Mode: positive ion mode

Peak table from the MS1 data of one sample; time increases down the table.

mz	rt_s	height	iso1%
100.013	594	6.1e0	-
155.002	594	3.7e1	-
171.988	594	6.1e0	-
114.016	595	9.1e0	-
158.008	596	1.3e1	-
101.509	597	7.1e0	-
223.996	597	5.1e0	-
461.284	598	5.1e0	-
140.999	598	1.5e1	-
110.021	599	3.6e1	-
241.892	599	2.0e1	-
208.953	599	6.1e0	-
102.094	599	2.1e1	-
169.980	599	1.2e1	-
142.964	600	5.2e0	-
139.988	600	3.2e1	-
112.517	601	1.0e1	-
110.525	601	5.1e0	-
447.265	601	6.0e0	-
183.084	602	1.0e1	-
256.928	602	5.1e0	-
201.011	602	2.2e1	-
102.129	603	4.1e0	-
130.970	604	3.3e1	-
186.961	604	3.2e1	-
115.970	604	1.8e1	-
113.022	605	9.4e0	-
201.013	606	3.1e1	-
135.115	606	9.1e0	-
117.960	606	1.1e1	-
165.992	606	8.1e0	-
101.067	607	1.0e1	-
102.094	608	2.4e1	-
111.984	608	2.1e1	-
171.991	608	1.1e1	-
1032.549	608	5.1e0	-
337.244	609	3.4e1	-
139.989	609	3.2e1	-
184.988	609	2.1e1	-
102.036	609	6.4e0	-
111.520	609	2.3e1	-
350.271	609	7.1e0	-
101.073	609	6.1e0	-
332.282	609	5.1e0	-
135.122	610	1.7e1	-
360.324	610	1.3e1	-
366.153	610	1.2e1	-
346.301	610	3.3e1	-
114.976	610	9.1e0	-
498.325	610	6.1e0	-
659.361	611	1.9e1	-
261.225	611	9.8e0	-
151.102	611	6.1e0	-
101.967	611	5.1e0	-
130.009	611	5.1e0	-
699.367	611	1.6e1	-
253.926	611	5.1e0	-
140.998	612	1.4e1	-
730.278	612	2.4e1	-
337.236	613	3.9e1	-
139.987	613	2.9e1	-
201.013	613	2.7e1	-
694.406	613	2.3e1	-
367.151	613	2.0e1	-
241.881	613	1.5e1	-
165.985	613	8.1e0	-
156.011	613	5.1e0	-
404.333	614	7.1e0	-
135.119	614	1.5e1	-
100.010	614	9.1e0	-
114.016	614	5.5e0	-
184.993	615	2.0e1	-
113.022	615	7.1e0	-
337.250	616	2.5e1	-
145.955	616	1.4e1	-
677.373	616	6.1e0	-
390.335	617	3.6e1	-
101.013	617	5.1e0	-
731.288	617	7.1e0	-
155.001	618	3.0e1	-
156.996	618	1.2e1	-
126.961	618	5.1e0	-
117.959	618	1.3e1	-
660.360	618	4.1e0	-
117.963	619	1.1e1	-
143.965	619	2.7e1	-
101.507	619	8.1e0	-
127.966	619	5.1e0	-
353.269	620	3.2e1	-
139.994	620	2.5e1	-
346.293	620	2.4e1	-
141.001	620	1.5e1	-
492.283	621	8.1e0	-
277.207	621	5.1e0	-
376.317	621	1.4e1	-
297.260	621	1.1e1	-
659.375	622	1.0e1	-
142.961	622	8.1e0	-
147.967	622	5.1e0	-
102.095	622	1.9e1	-
141.006	622	1.1e1	-
149.143	622	5.1e0	-
130.967	623	2.9e1	-
382.253	623	8.1e0	-
313.916	623	5.1e0	-
100.015	623	1.0e1	-
201.015	624	3.1e1	-
111.983	624	1.7e1	-
110.526	624	6.1e0	-
112.521	625	1.4e1	-
293.214	625	1.1e1	-
158.005	625	1.1e1	-
184.992	625	2.5e1	-
337.242	626	1.6e1	-
368.160	626	1.5e1	-
477.263	626	7.1e0	-
569.250	626	6.1e0	-
151.099	626	5.1e0	-
191.181	626	5.1e0	-
186.961	627	2.6e1	-
261.233	627	1.5e1	-
595.287	627	5.1e0	-
275.201	627	5.1e0	-
404.346	627	1.6e1	-
366.157	627	1.6e1	-
145.961	627	1.0e1	-
107.075	627	8.1e0	-
101.511	627	6.2e0	-
309.205	627	6.1e0	-
182.983	628	3.6e1	-
367.150	628	2.3e1	-
354.280	628	2.3e1	-
117.967	628	1.1e1	-
677.392	628	7.1e0	-
367.157	628	1.9e1	-
659.370	628	1.3e1	-
279.233	628	4.3e0	-
139.991	629	2.6e1	-
659.358	629	1.6e1	-
185.981	629	1.7e1	-
109.520	629	5.1e0	-
142.968	630	1.0e1	-
694.406	630	4.1e1	34
115.966	631	2.4e1	-
368.150	631	1.0e1	-
569.227	631	5.1e0	-
112.522	632	1.5e1	-
151.100	633	5.1e0	-
107.083	633	4.1e0	-
102.035	634	1.0e1	-
143.960	634	1.9e1	-
113.019	635	1.5e1	-
242.892	635	9.1e0	-
125.970	636	6.1e0	-
100.013	636	1.3e1	-
111.523	637	2.3e1	-
617.224	637	9.1e0	-
110.522	637	8.1e0	-
145.968	637	1.1e1	-
102.038	637	6.1e0	-
100.511	638	3.0e1	-
115.971	639	2.0e1	-
241.885	639	1.8e1	-
699.362	639	1.8e1	-
101.013	639	5.1e0	-
182.989	640	3.1e1	-
303.879	640	5.1e0	-
241.892	641	2.4e1	-
101.074	641	9.1e0	-
700.373	641	6.1e0	-
155.001	641	3.2e1	-
201.012	641	2.7e1	-
112.517	641	1.4e1	-
367.149	641	1.3e1	-
142.960	642	1.0e1	-
139.991	642	3.8e1	-
730.279	642	2.0e1	-
477.290	642	1.2e1	-
353.278	643	4.1e1	-
261.228	643	1.0e1	-
113.022	644	1.2e1	-
261.221	644	8.9e0	-
185.989	644	1.6e1	-
100.014	644	1.3e1	-
114.975	644	6.5e0	-
141.001	645	1.5e1	-
101.511	645	6.1e0	-
163.990	645	5.1e0	-
303.886	645	7.1e0	-
730.298	646	1.5e1	-
111.987	647	1.5e1	-
117.964	647	1.1e1	-
694.408	647	1.5e1	-
113.017	647	1.3e1	-
169.984	647	1.1e1	-
184.988	648	2.5e1	-
140.962	648	1.0e1	-
128.956	648	3.5e1	-
143.966	649	2.2e1	-
110.521	649	8.1e0	-
